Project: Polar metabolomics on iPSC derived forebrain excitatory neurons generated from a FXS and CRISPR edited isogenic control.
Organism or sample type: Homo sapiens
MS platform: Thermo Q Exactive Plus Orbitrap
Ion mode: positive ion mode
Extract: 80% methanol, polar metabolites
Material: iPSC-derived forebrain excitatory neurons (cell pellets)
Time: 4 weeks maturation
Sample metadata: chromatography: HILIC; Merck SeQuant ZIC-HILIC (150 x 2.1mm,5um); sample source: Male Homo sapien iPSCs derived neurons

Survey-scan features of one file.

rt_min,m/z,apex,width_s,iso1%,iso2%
3.62,73.077,1.1e6,9,-,-
3.62,90.092,8.9e5,6,-,-
3.72,74.097,4.2e6,16,-,-
3.72,90.092,9.2e5,12,-,-
3.74,121.040,9.4e5,10,7,-
3.77,139.050,5.0e5,20,7,-
3.79,73.077,1.3e6,13,-,-
3.84,152.071,1.9e6,17,9,-
3.84,95.061,7.4e5,35,8,-
3.86,170.081,1.1e7,17,9,1
3.91,226.118,1.2e6,28,10,-
3.91,120.102,6.8e5,7,-,-
3.91,157.170,5.7e5,33,-,-
3.98,104.107,9.3e6,29,-,-
3.98,74.097,4.7e6,22,-,-
3.98,102.092,1.0e6,153,-,-
3.98,150.055,5.3e5,17,8,-
4.03,116.071,9.0e5,26,-,-
4.03,150.112,8.1e5,22,8,-
4.08,232.154,1.1e7,25,12,1
4.08,73.077,1.4e6,20,-,-
4.08,120.102,7.6e5,32,-,-
4.08,128.954,5.9e5,93,-,-
4.08,124.087,5.0e5,117,-,-
4.11,95.061,7.2e5,12,-,-
4.15,144.102,5.0e5,49,8,-
4.18,86.097,3.3e6,46,-,-
4.23,202.107,1.4e6,52,9,-
4.25,178.123,9.3e6,64,-,-
4.32,186.112,5.4e5,22,14,-
4.32,128.071,4.8e5,28,-,-
4.32,268.104,4.3e5,19,11,-
4.37,116.071,1.3e6,19,-,-
4.40,222.116,4.0e6,22,10,4
4.40,244.098,6.4e5,20,10,-
4.44,72.081,6.0e5,48,-,-
4.47,90.092,1.0e6,39,-,-
4.47,95.061,7.2e5,38,-,-
4.49,113.071,4.9e5,263,-,-
4.54,200.092,1.6e7,20,10,1
4.54,104.107,8.6e6,23,-,-
4.54,116.071,2.0e6,22,5,-
4.54,98.072,1.4e6,185,-,-
4.54,97.076,1.1e6,136,-,-
4.54,110.072,8.3e5,114,8,-
4.54,120.102,8.0e5,52,-,-
4.54,127.087,6.6e5,136,-,-
4.54,111.092,5.9e5,195,-,-
4.54,124.087,5.8e5,17,8,-
4.56,171.149,2.2e6,136,-,-
4.59,220.118,1.4e7,20,10,1
4.59,242.100,1.6e6,22,9,-
4.61,114.066,6.2e5,7,-,-
4.61,127.087,5.8e5,10,-,-
4.64,74.097,5.3e6,17,-,-
4.64,88.076,2.9e6,148,-,-
4.64,90.092,1.1e6,16,-,-
4.64,144.982,6.0e5,97,-,-
4.71,74.097,4.8e6,7,-,-
4.71,73.077,1.3e6,32,-,-
4.71,210.134,6.8e5,19,10,-
4.78,131.118,1.1e6,36,-,-
4.78,72.081,6.4e5,22,-,-
4.81,114.066,2.9e6,13,4,-
4.83,103.055,1.4e6,6,-,-
4.83,116.071,1.2e6,13,-,-
4.83,90.092,1.0e6,13,-,-
4.85,218.139,1.8e6,17,12,-
4.90,118.065,2.5e6,7,9,-
4.95,144.081,1.7e6,14,-,-
4.95,149.060,1.3e6,14,12,-
4.95,210.050,1.1e6,22,12,-
4.95,107.049,7.6e5,14,10,-
4.95,156.042,4.3e5,94,-,-
4.97,120.081,9.4e7,14,8,-
4.97,166.086,9.4e7,14,10,-
4.97,103.055,6.3e6,14,9,-
4.97,118.065,2.9e6,9,8,6
4.97,190.086,9.5e5,13,14,-
4.97,131.049,8.7e5,16,13,-
4.97,91.055,7.1e5,19,-,-
5.00,121.084,8.3e6,14,4,1
5.02,445.164,6.0e5,27,16,9
5.05,234.077,4.9e6,30,9,5
5.05,171.113,3.7e6,265,9,-
5.05,73.077,1.2e6,12,-,-
5.07,88.076,4.6e6,59,5,-
5.07,74.097,4.6e6,13,-,-
5.07,168.069,1.9e6,68,-,-
5.07,250.051,1.7e6,30,8,8
5.07,194.085,9.6e5,27,-,-
5.07,208.064,6.1e5,17,10,-
5.09,113.108,6.8e5,159,9,-
5.09,144.066,5.1e5,23,-,-
5.12,73.077,1.2e6,22,-,-
5.12,112.087,1.1e6,42,-,-
5.19,74.097,4.5e6,7,-,-
5.19,276.196,1.0e6,204,-,-
5.22,124.087,5.1e5,42,-,-
5.24,74.097,5.1e6,6,-,-
5.24,136.062,2.0e6,43,-,-
5.24,97.076,1.0e6,38,-,-
5.24,130.159,1.0e6,54,-,-
5.24,95.061,8.0e5,36,-,-
5.26,72.081,2.2e6,17,5,-
5.26,137.046,1.2e6,15,5,-
5.26,128.954,4.2e5,20,-,-
5.31,74.097,4.3e6,9,-,-
5.31,86.097,3.7e6,26,-,-
5.31,117.139,1.6e6,15,7,-
5.31,217.097,5.7e5,15,10,-
5.38,120.102,6.0e5,17,-,-
5.41,169.076,5.5e5,22,-,-
5.43,86.097,6.7e6,12,-,-
5.48,144.102,1.2e6,17,-,-
5.55,194.118,1.3e6,353,-,-
5.55,220.069,6.0e5,20,-,-
5.55,124.087,5.9e5,22,-,-
5.55,130.123,4.9e5,78,-,-
5.58,104.107,8.2e6,19,-,-
5.58,74.097,5.6e6,19,-,-
5.58,90.092,1.3e6,59,-,-
5.58,95.061,1.2e6,21,-,-
5.58,198.117,4.4e5,19,-,-
5.58,759.267,4.4e5,9,-,-
5.62,110.072,2.5e7,17,6,-
5.62,152.082,5.3e6,19,9,-
5.62,93.045,1.1e6,16,-,-
5.65,198.087,3.7e8,17,9,1
5.65,156.077,8.5e6,17,8,-
5.65,436.186,6.5e6,13,16,4
5.65,180.077,5.0e6,17,10,5
5.65,199.084,3.4e6,17,5,-
5.65,83.061,1.8e6,16,-,-
5.65,450.193,1.1e6,23,-,-
5.65,975.383,6.5e5,20,-,-
5.67,239.096,1.3e6,19,-,-
5.67,76.076,5.5e5,16,-,-
5.70,86.097,4.6e7,10,-,-
5.70,204.123,1.2e7,16,9,-
5.70,715.303,1.2e6,14,30,18
5.70,284.163,7.2e5,20,-,-
5.70,297.159,5.0e5,19,-,-
5.70,239.067,4.2e5,13,-,-
5.72,477.204,2.8e7,16,20,8
5.74,239.106,3.2e8,16,8,4
5.74,277.062,2.9e6,21,9,8
5.74,174.149,7.8e5,20,-,-
5.74,132.096,4.9e5,7,-,-
5.74,534.122,4.7e5,21,-,-
5.74,535.120,4.6e5,20,48,-
5.77,533.124,7.1e5,21,-,-
5.77,106.087,5.9e5,19,-,-
5.79,370.200,4.5e6,16,17,6
5.79,240.104,1.7e6,17,-,-
5.79,150.058,1.3e6,6,-,-
5.81,132.102,7.7e7,17,0,-
5.81,86.097,5.5e7,11,5,-
5.81,133.105,5.3e6,16,6,-
5.81,87.100,3.3e6,11,-,-
5.81,127.087,9.4e5,85,-,-
5.84,737.285,2.6e6,23,31,22
5.84,173.128,4.2e5,13,-,-
5.89,499.187,4.0e6,27,19,-
5.91,116.071,1.5e6,42,-,-
5.91,104.053,8.6e5,13,7,-
5.93,261.088,9.4e6,21,9,5
5.93,150.058,6.5e6,13,6,5
5.93,133.032,2.5e6,14,6,6
5.93,443.196,1.2e6,10,27,-
5.93,204.087,8.9e5,17,13,7
5.96,86.097,3.6e7,9,-,-
5.96,283.070,5.8e5,16,9,-
5.98,188.071,1.5e7,14,11,1
5.98,205.097,8.6e6,14,7,-
5.98,146.060,8.3e5,16,7,-
5.98,147.113,6.2e5,52,9,-
5.98,472.176,5.5e5,12,22,-
5.98,159.092,4.8e5,14,-,-
6.01,131.118,2.1e6,29,-,-
6.03,130.159,2.4e6,27,10,-
6.05,74.097,4.1e6,19,-,-
6.05,171.149,2.1e6,37,-,-
6.08,418.112,1.4e6,20,-,-
6.10,107.061,4.6e5,19,-,-
6.15,139.050,1.5e6,10,8,-
6.15,207.107,4.2e5,33,-,-
6.20,90.092,9.4e5,15,-,-
6.22,206.104,4.5e6,29,-,-
6.25,112.087,7.4e5,17,-,-
6.27,95.061,7.7e5,16,-,-
6.30,157.061,5.9e5,16,10,-
6.34,90.092,1.1e6,12,-,-
6.34,128.954,8.1e5,23,-,-
6.37,74.097,4.8e6,22,-,-
6.37,98.072,8.9e5,36,6,-
6.37,97.076,6.9e5,46,-,-
6.37,127.087,6.7e5,39,-,-
6.37,123.040,6.2e5,74,13,14
6.37,107.061,5.7e5,30,-,-
6.37,125.071,4.6e5,30,8,-
6.37,111.056,4.5e5,257,-,-
6.39,88.076,3.0e6,48,-,-
6.39,136.062,2.4e6,42,6,-
6.39,132.102,1.8e6,17,-,-
6.39,95.061,7.8e5,10,-,-
6.39,115.087,5.5e5,68,7,-
6.44,72.081,6.6e6,6,-,-
6.44,81.045,6.2e5,9,-,-
6.49,104.071,1.2e6,61,-,-
6.51,90.092,1.0e6,20,-,-
6.51,81.045,8.7e5,14,7,-
6.54,127.050,3.0e6,16,6,2
6.54,95.061,6.4e5,20,-,-
6.56,72.081,2.9e7,7,0,-
6.59,174.076,7.1e5,19,10,-
6.59,162.050,6.1e5,13,7,-
6.59,129.102,5.2e5,25,8,-
6.61,118.086,7.0e7,17,5,-
6.61,72.081,3.3e7,10,0,-
6.61,73.085,1.6e6,14,-,-
6.61,159.113,4.6e5,23,-,-
6.68,74.097,4.3e6,12,-,-
6.71,70.066,1.1e7,6,-,-
6.71,88.076,2.6e6,9,-,-
6.73,113.108,1.1e6,56,12,-
6.73,156.042,4.4e5,59,-,-
6.75,74.097,4.2e6,6,-,-
6.75,116.065,1.7e6,17,-,-
6.80,90.092,1.8e6,23,-,-
6.80,116.062,6.5e5,19,-,-
6.83,116.075,4.2e6,17,-,-
6.83,116.078,7.0e5,19,-,-
6.83,116.110,5.8e5,19,-,-
6.85,283.132,1.0e6,7,-,-
6.85,140.068,6.3e5,22,-,-
6.85,310.107,6.2e5,13,-,-
6.87,116.071,5.2e8,17,6,-
6.87,70.066,3.8e7,11,7,-
6.87,117.068,1.9e6,13,10,-
6.87,160.034,1.7e6,14,-,-
6.87,368.166,1.5e6,11,25,14
6.87,384.144,9.3e5,11,14,-
6.87,192.576,4.2e5,11,-,-
6.90,138.053,1.3e6,16,-,-
6.92,88.076,1.9e6,9,-,-
6.92,157.097,1.1e6,19,-,-
6.92,116.085,5.0e5,16,-,-
6.95,70.066,3.3e7,10,-,-
6.95,234.077,4.4e6,45,-,-
6.95,116.059,1.1e6,13,-,-
6.95,116.079,6.1e5,14,-,-
6.95,116.032,5.7e5,9,-,-
6.97,136.076,7.8e5,17,-,-
6.97,117.077,5.2e5,19,-,-
6.97,117.077,4.5e5,14,-,-
6.97,445.165,4.3e5,32,-,-
6.99,182.081,2.0e6,19,12,-
6.99,165.055,6.2e5,17,10,-
7.02,250.051,1.6e6,35,-,-
7.04,240.095,1.2e6,16,10,-
7.07,117.068,8.3e5,7,-,-
7.07,73.077,4.6e5,42,-,-
7.09,218.113,2.4e6,14,9,-
7.09,118.123,2.1e6,16,7,-
7.11,87.045,5.8e5,6,-,-
7.11,98.072,5.3e5,41,-,-
7.11,147.113,4.4e5,14,-,-
7.14,74.097,4.1e6,17,-,-
7.16,122.081,6.5e6,14,4,-
7.16,123.040,6.9e5,7,16,-
7.26,128.954,7.9e5,19,-,-
7.28,162.112,4.3e7,14,8,1
7.28,130.159,8.9e5,17,-,-
7.28,123.041,8.0e5,9,5,20
7.28,117.074,8.0e5,13,-,-
7.31,74.097,4.6e6,23,-,-
7.31,87.045,2.9e6,19,4,-
7.31,139.018,5.1e5,35,-,-
7.33,146.118,2.9e7,19,0,-
7.33,147.121,2.3e6,17,5,-
7.33,168.069,8.2e5,17,-,-
7.33,88.113,4.5e5,7,9,-
7.36,86.097,1.7e6,7,-,-
7.36,105.111,4.1e5,28,-,-
7.40,166.053,2.8e6,15,6,5
7.45,88.113,5.5e5,13,-,-
7.48,136.062,1.4e6,25,-,-
7.48,132.102,8.0e5,7,-,-
7.48,113.108,5.2e5,7,-,-
7.52,255.101,5.9e5,12,7,-
7.52,239.139,5.8e5,42,20,-
7.55,132.102,8.4e5,13,-,-
7.55,90.092,7.6e5,12,-,-
7.55,124.087,4.6e5,17,9,-
7.57,168.077,4.2e7,12,8,-
7.57,95.061,2.4e6,12,5,-
7.57,169.074,4.2e5,12,10,-
7.60,130.159,7.6e5,19,-,-
7.62,120.056,5.7e5,17,-,-
7.62,294.118,4.6e5,12,15,-
7.65,74.097,3.8e6,16,-,-
7.67,158.154,4.1e5,29,-,-
7.72,338.050,4.4e5,10,-,-
7.72,713.066,4.2e5,10,-,-
7.77,132.102,8.2e5,15,-,-
7.82,90.092,7.1e5,10,-,-
7.84,74.061,3.4e6,4,-,-
7.86,102.055,5.6e6,6,-,-
7.86,205.068,1.6e6,10,6,-
7.89,212.095,2.7e7,41,7,4
7.89,74.061,8.5e6,9,-,-
7.89,136.062,1.4e6,29,-,-
7.89,120.056,4.6e5,7,-,-
7.91,74.097,4.5e6,17,-,-
7.91,164.029,1.2e6,20,-,-
7.91,132.077,1.1e6,4,-,-
7.91,130.159,8.6e5,12,-,-
7.91,168.069,7.1e5,90,-,-
7.94,256.093,6.1e5,13,11,-
7.98,120.066,4.6e7,14,5,1
7.98,102.055,1.1e7,12,5,-
7.98,132.066,3.9e6,6,-,-
7.98,194.085,6.6e5,19,-,-
8.01,74.061,1.2e7,12,4,-
8.01,234.077,6.4e6,39,7,5
8.01,84.045,4.9e5,14,-,-
8.03,118.086,1.4e7,94,-,-
8.03,132.066,1.0e7,4,-,-
8.03,72.081,1.0e6,64,-,-
8.03,123.040,6.2e5,23,-,-
8.06,86.061,1.5e6,7,5,-
8.06,110.072,1.1e6,9,-,-
8.08,90.092,1.0e6,19,4,-
8.08,130.159,8.3e5,10,-,-
8.10,132.066,1.3e7,10,6,1
8.13,258.110,3.7e7,14,9,1
8.15,132.077,1.1e8,13,5,-
8.15,280.092,1.1e7,14,8,1
8.15,114.066,2.1e6,6,5,-
8.15,296.066,7.3e5,13,-,-
8.15,491.180,7.2e5,12,21,-
8.15,537.195,4.6e5,9,27,-
8.18,90.055,6.3e6,13,3,-
8.18,113.108,6.8e5,43,-,-
8.18,130.050,4.6e5,4,-,-
8.20,104.107,1.5e7,29,6,-
8.20,114.066,2.6e6,12,4,-
8.20,133.074,1.0e6,9,-,-
8.22,129.066,2.2e6,14,-,-
8.25,123.055,4.7e5,30,-,-
8.27,83.061,6.0e5,26,7,-
8.27,178.059,4.1e5,38,-,-
8.30,217.129,5.4e5,13,9,-
8.32,84.045,5.0e6,6,-,-
8.35,132.102,8.6e5,39,-,-
8.37,123.055,1.9e6,7,6,-
8.37,169.058,1.8e6,14,6,-
8.37,120.066,1.1e6,12,-,-
8.39,130.050,2.6e7,14,6,1
8.39,147.076,2.5e7,14,0,1
8.39,84.045,6.0e6,12,5,-
8.39,148.080,1.4e6,13,10,-
8.39,191.040,5.6e5,14,-,-
8.42,664.116,1.2e6,13,27,9
8.42,171.076,7.4e5,13,8,-
8.42,101.071,5.6e5,12,-,-
8.42,126.022,4.4e5,13,-,-
8.44,123.055,1.9e6,9,6,-
8.44,131.118,1.5e6,62,7,-
8.44,146.092,1.2e6,15,9,-
8.49,95.061,5.2e5,7,-,-
8.51,576.193,1.3e6,20,21,6
8.51,133.061,5.8e5,13,-,-
8.54,365.105,4.7e6,19,14,3
8.56,104.071,4.7e6,6,-,-
8.56,123.040,8.8e5,39,-,-
8.59,90.092,7.5e5,13,-,-
8.59,111.056,4.8e5,20,-,-
8.61,136.062,1.8e6,33,-,-
8.66,86.061,5.2e6,7,-,-
8.68,104.071,1.7e7,7,0,-
8.68,87.045,5.7e6,10,6,1
8.71,308.091,1.2e6,13,13,5
8.71,130.159,8.7e5,17,-,-
8.71,83.061,5.9e5,17,-,-
8.73,87.045,6.7e6,9,5,-
8.73,86.061,6.0e6,10,5,-
8.73,74.097,5.3e6,16,-,-
8.73,88.076,3.1e6,119,-,-
8.73,105.074,8.3e5,13,10,-
8.73,111.056,5.3e5,72,-,-
8.73,128.071,4.8e5,17,-,-
8.73,111.092,4.5e5,87,-,-
8.76,113.108,8.4e5,52,-,-
8.76,192.024,4.8e5,10,-,-
8.78,84.045,3.7e6,4,8,-
8.78,250.051,1.3e6,19,-,-
8.80,156.077,1.6e7,17,7,-
8.80,110.072,5.1e6,17,5,1
